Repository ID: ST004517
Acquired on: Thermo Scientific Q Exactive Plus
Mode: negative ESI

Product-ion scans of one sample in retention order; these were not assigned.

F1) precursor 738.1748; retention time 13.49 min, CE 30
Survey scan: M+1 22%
57.9756 16
68.9470 7
84.0090 100
279.2336 10
354.1941 3

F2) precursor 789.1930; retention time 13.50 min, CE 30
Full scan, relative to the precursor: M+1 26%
397.0446 13
528.4143 11
537.0948 13
583.1237 14
623.1250 19
643.1327 34
660.3025 13
749.1769 17
769.1760 13
789.1932 100

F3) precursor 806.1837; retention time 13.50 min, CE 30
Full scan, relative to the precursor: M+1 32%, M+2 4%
61.9883 100
152.9962 4

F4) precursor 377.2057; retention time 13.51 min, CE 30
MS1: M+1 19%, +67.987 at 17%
88.0403 35
226.2175 3
270.2073 29
292.1897 5
310.1998 98
311.2042 7
354.1897 100
355.1921 6
359.1532 28
360.1546 4

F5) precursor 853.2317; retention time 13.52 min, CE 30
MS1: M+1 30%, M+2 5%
112.9970 31
140.8327 30
142.1122 32
197.0494 37
307.8310 32
338.1946 32
487.5828 35
726.7114 38
772.2396 45
853.2301 100

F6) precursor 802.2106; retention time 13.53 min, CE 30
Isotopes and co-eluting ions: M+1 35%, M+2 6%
57.9757 14
78.9588 6
84.0090 100
99.0355 4
140.0120 4
393.1656 4
738.0803 5

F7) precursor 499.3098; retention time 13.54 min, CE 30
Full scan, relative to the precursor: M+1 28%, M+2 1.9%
90.0202 1
96.9598 5
223.0515 1
287.2222 1
322.9241 1
423.1996 1
499.3091 100

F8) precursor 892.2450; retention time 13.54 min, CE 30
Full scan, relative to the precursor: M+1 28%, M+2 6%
84.0090 100
86.0257 7
105.8535 9
222.9821 11
233.7704 9
380.7002 9
527.0820 8
687.1469 13
767.1078 10
772.8093 14

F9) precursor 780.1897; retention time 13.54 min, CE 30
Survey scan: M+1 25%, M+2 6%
61.9884 100
78.9587 17
140.0116 18
259.7530 6
267.8599 7
270.2068 7
425.1639 7
483.2220 6
508.3572 33
772.9328 9

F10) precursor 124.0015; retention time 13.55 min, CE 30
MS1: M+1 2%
67.8642 100
92.0391 11
97.4413 40

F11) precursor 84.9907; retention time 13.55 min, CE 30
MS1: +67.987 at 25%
51.1811 23
61.1448 24
63.7449 24
68.5263 100

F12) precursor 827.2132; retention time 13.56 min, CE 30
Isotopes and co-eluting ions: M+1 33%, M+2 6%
84.0091 100
103.0402 55
191.0977 51
292.2990 52
463.7146 57
502.3715 48
567.3757 51
772.2305 68

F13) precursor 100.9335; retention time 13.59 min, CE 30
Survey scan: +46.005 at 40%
52.6430 11
56.8300 10
62.9250 12
63.8890 13
73.4148 13
84.8421 14
97.4395 100

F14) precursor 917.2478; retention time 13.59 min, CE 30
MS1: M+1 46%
222.8670 100
269.1604 73
309.9599 74
319.7555 61
358.2502 64
379.7119 67
497.6798 71

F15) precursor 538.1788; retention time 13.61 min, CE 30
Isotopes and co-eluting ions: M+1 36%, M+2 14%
84.0090 100
253.0927 3
255.2334 18
256.2362 6
354.9999 3
435.1516 24
436.1518 5

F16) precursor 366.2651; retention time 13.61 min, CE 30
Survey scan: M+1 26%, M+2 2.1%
51.0467 21
57.9759 17
141.9598 45
185.9502 50
186.1218 18
235.0498 20
298.2169 19
298.2459 100
308.3081 18

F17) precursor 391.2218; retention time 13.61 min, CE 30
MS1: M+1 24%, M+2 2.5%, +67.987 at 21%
61.9882 8
88.0404 34
96.9599 30
152.9965 10
240.2342 6
255.2330 69
284.2228 21
306.2057 6
324.2154 94
368.2054 100

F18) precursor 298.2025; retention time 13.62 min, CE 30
56.9957 18
58.9783 8
86.9141 8
124.0013 14
141.9321 9
145.9835 22
185.1182 87
186.1214 100
251.2012 44
280.2370 22

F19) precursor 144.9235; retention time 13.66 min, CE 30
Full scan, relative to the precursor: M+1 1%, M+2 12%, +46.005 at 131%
50.0382 5
84.9126 6
100.9333 13
115.9205 100
116.9207 8

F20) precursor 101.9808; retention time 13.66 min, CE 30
51.2364 81
56.1489 93
63.6260 91
77.0248 78
86.3442 100

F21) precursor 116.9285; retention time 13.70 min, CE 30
70.7219 76
89.5286 100

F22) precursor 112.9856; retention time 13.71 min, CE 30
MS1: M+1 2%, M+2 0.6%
51.8390 87
56.2493 86
63.0943 100
83.9145 91

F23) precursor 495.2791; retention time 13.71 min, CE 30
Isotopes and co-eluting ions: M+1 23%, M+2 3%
55.0332 5
78.9590 14
96.9600 89
152.9956 20
267.2692 5
403.2628 3
495.2734 100

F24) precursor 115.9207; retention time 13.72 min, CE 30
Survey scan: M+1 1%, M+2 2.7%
50.7276 88
97.4393 100

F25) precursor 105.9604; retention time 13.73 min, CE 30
68.5281 85
70.6228 100

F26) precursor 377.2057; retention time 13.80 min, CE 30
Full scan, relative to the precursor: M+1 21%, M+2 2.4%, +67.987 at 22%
53.0017 5
68.0960 5
88.0403 28
99.9259 5
177.8551 5
202.1587 6
204.1956 6
270.2077 19
310.1997 96
354.1896 100

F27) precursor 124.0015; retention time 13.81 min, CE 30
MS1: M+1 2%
63.1032 100
66.2357 98
69.3145 84
98.1994 80

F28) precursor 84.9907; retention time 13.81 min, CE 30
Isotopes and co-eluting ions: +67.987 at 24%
60.2367 90
60.2397 82
63.9326 87
70.4522 100

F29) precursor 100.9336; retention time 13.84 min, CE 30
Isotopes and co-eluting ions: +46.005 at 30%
51.4962 100
82.7978 93
83.5063 86
86.2525 90

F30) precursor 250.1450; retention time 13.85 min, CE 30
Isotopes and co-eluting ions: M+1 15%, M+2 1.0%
250.0907 1
250.1446 100
250.1988 1

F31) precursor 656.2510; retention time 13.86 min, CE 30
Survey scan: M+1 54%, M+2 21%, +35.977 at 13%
72.9156 2
72.9200 5
73.0275 1
73.0312 1
82.9217 1
164.0651 1
277.0711 1
573.1637 2
574.1689 1
656.2502 100

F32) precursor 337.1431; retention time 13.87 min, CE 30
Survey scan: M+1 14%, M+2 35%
83.9544 5
88.0403 100
102.9489 6
158.9693 4
180.9383 4
226.2176 9
270.2072 62
301.3130 4
332.0189 4

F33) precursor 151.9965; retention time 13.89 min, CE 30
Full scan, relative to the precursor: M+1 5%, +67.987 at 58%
67.9662 68
67.9703 100
84.9906 76
97.4356 49
97.4421 64
139.4834 24

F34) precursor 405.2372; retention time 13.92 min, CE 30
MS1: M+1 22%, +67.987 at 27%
61.9882 4
88.0404 41
270.2082 4
298.2383 27
319.2263 7
321.2394 6
338.2315 100
339.2351 7
382.2212 99
383.2252 6

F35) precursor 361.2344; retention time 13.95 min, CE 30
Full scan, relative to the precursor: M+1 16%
61.9884 100
88.0403 35
124.0127 3
188.8929 3
189.2245 4
225.2232 3
298.2396 11
324.6940 3
338.2319 52

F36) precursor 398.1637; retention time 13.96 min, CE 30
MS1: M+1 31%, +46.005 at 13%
72.9931 76
99.9258 51
115.9205 15
116.9285 71
156.9234 34
355.1950 19
368.1554 5
398.1637 100

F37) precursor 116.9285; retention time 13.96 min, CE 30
54.7170 27
54.7199 25
68.1174 100
68.1213 73
93.5982 25
97.4411 86

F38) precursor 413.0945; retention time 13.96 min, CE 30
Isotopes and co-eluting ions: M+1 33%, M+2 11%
64.9161 87
82.0441 93
123.0864 94
330.2311 100

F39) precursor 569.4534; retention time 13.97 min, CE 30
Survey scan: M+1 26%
88.0403 99
112.9850 21
270.2071 51
283.2639 52
284.2683 100
295.2725 16
298.2388 73
369.4107 19
489.3000 17
509.3436 45

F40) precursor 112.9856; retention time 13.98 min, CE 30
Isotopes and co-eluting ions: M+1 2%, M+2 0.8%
53.1341 64
58.6025 80
92.5761 69
97.4386 100
98.3555 66
98.7080 62

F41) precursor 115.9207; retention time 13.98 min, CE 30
64.3943 58
68.1898 100
69.7955 61
88.1602 65

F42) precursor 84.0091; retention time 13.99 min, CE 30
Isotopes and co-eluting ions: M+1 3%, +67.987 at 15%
51.3912 72
54.3299 75
73.3926 100

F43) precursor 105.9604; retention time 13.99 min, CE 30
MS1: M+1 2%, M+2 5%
83.5482 97
98.4769 100

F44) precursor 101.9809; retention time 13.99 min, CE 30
55.3217 84
82.4557 88
83.0897 100
83.6956 87

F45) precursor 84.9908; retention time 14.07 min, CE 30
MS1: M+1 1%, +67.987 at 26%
54.0340 86
62.0059 82
62.8954 94
71.3237 100

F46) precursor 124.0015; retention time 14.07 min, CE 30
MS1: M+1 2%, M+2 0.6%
65.1226 50
68.1746 73
68.1776 75
68.1804 100
68.1836 67
80.8944 58
97.4375 60
97.4424 76
101.1223 59

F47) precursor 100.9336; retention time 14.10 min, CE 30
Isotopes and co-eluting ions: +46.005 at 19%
50.5037 32
53.7144 31
68.7346 100
97.4374 62

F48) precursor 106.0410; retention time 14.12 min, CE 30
51.0113 89
53.9867 83
54.9648 83
56.0881 87
68.8785 96
68.9414 86
71.0234 100
80.0815 87
82.0197 96
97.0952 97

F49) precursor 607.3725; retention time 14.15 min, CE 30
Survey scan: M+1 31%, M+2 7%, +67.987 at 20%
78.9589 70
125.0005 27
152.9954 79
180.0202 19
283.2647 100
437.2659 97
463.2831 19
469.7455 17
522.3525 17
607.3770 22

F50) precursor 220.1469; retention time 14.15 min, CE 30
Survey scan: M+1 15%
55.0381 1
74.0526 1
84.9906 3
112.9856 1
128.8693 1
148.0525 1
205.1230 10
206.1268 1
220.1466 100

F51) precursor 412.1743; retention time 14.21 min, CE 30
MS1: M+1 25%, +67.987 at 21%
69.8835 12
90.0979 7
99.9777 6
121.0295 36
212.2186 7
305.1756 35
345.1679 94
352.9788 6
389.1575 100
390.1635 11

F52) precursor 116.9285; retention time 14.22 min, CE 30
64.0084 86
75.5479 82
77.2617 100
80.6420 90
81.8843 81
87.2001 84
95.8362 89

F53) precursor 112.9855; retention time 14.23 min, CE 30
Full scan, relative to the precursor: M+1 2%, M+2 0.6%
60.1924 86
84.0751 90
92.8382 100
107.8213 92
108.1059 89

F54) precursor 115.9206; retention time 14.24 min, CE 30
51.9180 64
70.4905 100
80.1472 71
89.7775 61
91.1390 66
96.8900 67

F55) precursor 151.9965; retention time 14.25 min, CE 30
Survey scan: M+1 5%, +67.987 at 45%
59.2979 52
59.5970 55
63.5707 57
64.5004 57
70.6188 70
79.3963 63
84.9904 100

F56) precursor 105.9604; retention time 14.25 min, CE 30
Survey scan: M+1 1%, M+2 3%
69.5123 89
69.5154 100
73.0788 56
84.8662 65
97.4419 85

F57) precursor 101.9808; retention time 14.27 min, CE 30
52.1259 93
55.3447 95
62.0444 100
67.0917 96
87.2203 98
97.1645 97

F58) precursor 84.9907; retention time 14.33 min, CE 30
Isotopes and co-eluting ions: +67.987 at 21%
57.2622 76
68.3319 68
70.4501 100

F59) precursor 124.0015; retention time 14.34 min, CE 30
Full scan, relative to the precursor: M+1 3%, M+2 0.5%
54.0418 79
60.6103 86
78.1204 92
92.8473 97
103.7926 100

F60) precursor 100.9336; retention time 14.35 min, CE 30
56.8259 21
65.0752 19
68.2304 100
69.0720 19
80.6106 21
90.2668 21
97.4362 29
97.4417 30

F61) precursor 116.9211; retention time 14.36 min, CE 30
52.7714 92
52.8604 86
52.9305 92
60.7306 79
82.9619 91
85.7443 85
88.6428 74
97.4387 100

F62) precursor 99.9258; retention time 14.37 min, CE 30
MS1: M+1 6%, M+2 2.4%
69.9975 1
99.9257 100

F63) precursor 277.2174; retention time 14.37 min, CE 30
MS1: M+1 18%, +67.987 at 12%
68.3962 15
70.8440 3
77.7797 3
97.4402 9
113.4603 4
125.4474 3
174.6955 4
277.2165 100

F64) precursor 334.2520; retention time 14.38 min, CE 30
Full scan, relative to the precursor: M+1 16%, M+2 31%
53.5178 81
54.0689 98
61.7268 97
70.4189 83
70.6207 100
73.6260 84
94.5442 99

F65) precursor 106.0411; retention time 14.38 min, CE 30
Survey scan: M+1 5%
69.5536 100

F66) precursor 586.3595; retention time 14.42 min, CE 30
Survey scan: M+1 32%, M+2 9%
84.0089 100
119.0057 7
321.3302 8
525.9120 9
584.7847 9

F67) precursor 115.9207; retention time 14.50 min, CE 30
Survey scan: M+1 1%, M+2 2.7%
61.1796 47
63.8098 42
69.6194 100
97.4402 70
100.6814 51

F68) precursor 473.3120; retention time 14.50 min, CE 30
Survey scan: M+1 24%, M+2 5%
117.1003 47
176.7961 49
181.8340 52
213.7901 56
281.2483 100
473.3068 52

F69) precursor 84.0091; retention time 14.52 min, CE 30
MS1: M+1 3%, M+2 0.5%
66.1154 21
68.2518 17
84.0091 100

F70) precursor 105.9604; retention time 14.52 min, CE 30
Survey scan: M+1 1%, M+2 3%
51.2198 77
70.6179 100
89.7318 71

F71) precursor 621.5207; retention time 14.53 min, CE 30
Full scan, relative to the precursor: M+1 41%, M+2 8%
50.0113 9
67.9464 81
84.0090 100
203.8697 13
269.2671 11
349.3377 11

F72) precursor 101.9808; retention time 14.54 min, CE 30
76.4971 89
79.6370 100
98.0250 90

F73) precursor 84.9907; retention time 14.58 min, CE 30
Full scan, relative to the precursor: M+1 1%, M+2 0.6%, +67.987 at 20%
58.6679 93
59.8631 100
68.3341 100
72.8783 89
74.4105 88

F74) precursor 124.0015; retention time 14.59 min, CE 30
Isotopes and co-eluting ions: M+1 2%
55.1003 77
64.9812 80
67.5923 87
106.7050 100
115.3239 85

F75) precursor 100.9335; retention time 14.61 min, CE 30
62.5100 91
80.5607 100
81.4747 91
90.6718 88
95.6985 87

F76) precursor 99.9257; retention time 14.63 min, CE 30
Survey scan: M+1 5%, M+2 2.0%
64.3259 1
70.6190 1
99.9256 100

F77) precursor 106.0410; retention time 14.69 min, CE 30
65.7703 92
80.3078 100
81.8539 100

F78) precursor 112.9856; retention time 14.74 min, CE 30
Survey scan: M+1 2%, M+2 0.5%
53.6537 8
66.5322 10
67.7785 100
72.0821 10
80.4070 11
84.7134 8
97.0443 10
97.4366 32

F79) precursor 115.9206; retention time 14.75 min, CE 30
56.7724 84
71.4257 83
91.3235 94
100.0426 100

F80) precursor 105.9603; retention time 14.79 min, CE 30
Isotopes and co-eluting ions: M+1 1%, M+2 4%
54.4498 86
58.4937 89
58.5722 81
66.8574 100

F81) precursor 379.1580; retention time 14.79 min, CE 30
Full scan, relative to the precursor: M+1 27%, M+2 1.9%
99.9257 64
100.9334 6
115.9206 26
116.9285 85
375.1260 3
379.1581 100

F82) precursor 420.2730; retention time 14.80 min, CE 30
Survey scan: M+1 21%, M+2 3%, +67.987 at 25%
80.9652 13
88.0403 100
337.7728 3
352.2856 54
353.2897 4
420.2737 39

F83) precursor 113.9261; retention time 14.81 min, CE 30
52.1547 100
68.0843 81
98.6708 74
99.4959 80
100.8058 83
111.9983 83

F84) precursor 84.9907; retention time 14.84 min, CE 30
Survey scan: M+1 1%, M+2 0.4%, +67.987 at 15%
54.9711 86
62.0486 85
65.9585 89
66.8878 77
69.9996 81
72.9208 80
75.0923 83
76.0406 100
78.0161 86
82.9428 87

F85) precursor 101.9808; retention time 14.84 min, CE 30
67.0872 93
82.8524 100

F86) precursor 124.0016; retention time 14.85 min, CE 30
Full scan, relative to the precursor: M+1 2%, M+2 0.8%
71.9267 85
74.2275 85
81.5766 78
82.1013 100

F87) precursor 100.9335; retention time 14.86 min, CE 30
55.5590 84
59.1263 95
69.6516 100

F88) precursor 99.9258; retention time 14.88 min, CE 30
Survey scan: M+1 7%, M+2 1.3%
67.9117 2
67.9159 2
97.4382 2
99.9256 100

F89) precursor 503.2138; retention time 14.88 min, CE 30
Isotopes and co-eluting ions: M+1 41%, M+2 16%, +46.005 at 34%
55.9151 5
67.9105 7
219.0520 1
339.3174 1
358.1154 1
419.1219 8
420.1169 1
437.1303 1
487.1813 6
503.2137 100

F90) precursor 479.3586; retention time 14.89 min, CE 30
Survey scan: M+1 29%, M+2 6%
96.9598 100
220.0096 79
288.0505 82
300.2151 87
400.7182 82

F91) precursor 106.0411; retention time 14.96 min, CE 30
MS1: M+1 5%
55.5442 76
56.4481 77
66.0820 87
79.9443 100

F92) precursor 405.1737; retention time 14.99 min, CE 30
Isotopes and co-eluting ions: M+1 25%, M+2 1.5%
91.0540 6
99.9258 85
115.9138 5
115.9204 37
116.9285 86
167.9907 6
183.9638 5
405.1738 100

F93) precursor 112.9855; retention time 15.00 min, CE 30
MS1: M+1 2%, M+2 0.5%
53.4924 81
60.1238 93
60.4105 96
67.7783 78
71.5645 84
91.5333 100
95.6276 78
96.6333 82

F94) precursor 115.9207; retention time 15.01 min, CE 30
66.9766 94
67.7206 97
76.1185 95
77.9473 100

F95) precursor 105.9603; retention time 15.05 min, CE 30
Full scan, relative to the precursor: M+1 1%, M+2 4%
52.6488 93
70.5774 100
91.6459 99
98.4941 96
104.1369 89

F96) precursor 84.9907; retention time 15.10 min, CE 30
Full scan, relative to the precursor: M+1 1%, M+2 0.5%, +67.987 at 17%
61.5184 74
70.4452 100
73.0566 70
76.5404 84
78.7498 77
83.0045 82

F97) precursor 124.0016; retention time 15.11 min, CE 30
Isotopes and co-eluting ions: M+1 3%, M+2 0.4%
51.3640 88
51.9156 95
53.4029 83
53.9799 85
54.6032 88
88.3260 100
106.0813 93
107.8384 83

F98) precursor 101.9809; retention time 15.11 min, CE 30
57.0410 99
64.1053 100
67.6244 90
70.6216 85
91.8879 88

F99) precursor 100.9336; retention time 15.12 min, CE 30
55.7378 94
57.2525 96
81.6049 100

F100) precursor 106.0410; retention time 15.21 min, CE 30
61.3657 81
72.7686 87
75.7183 100
94.7919 90
97.7416 100
100.7954 80
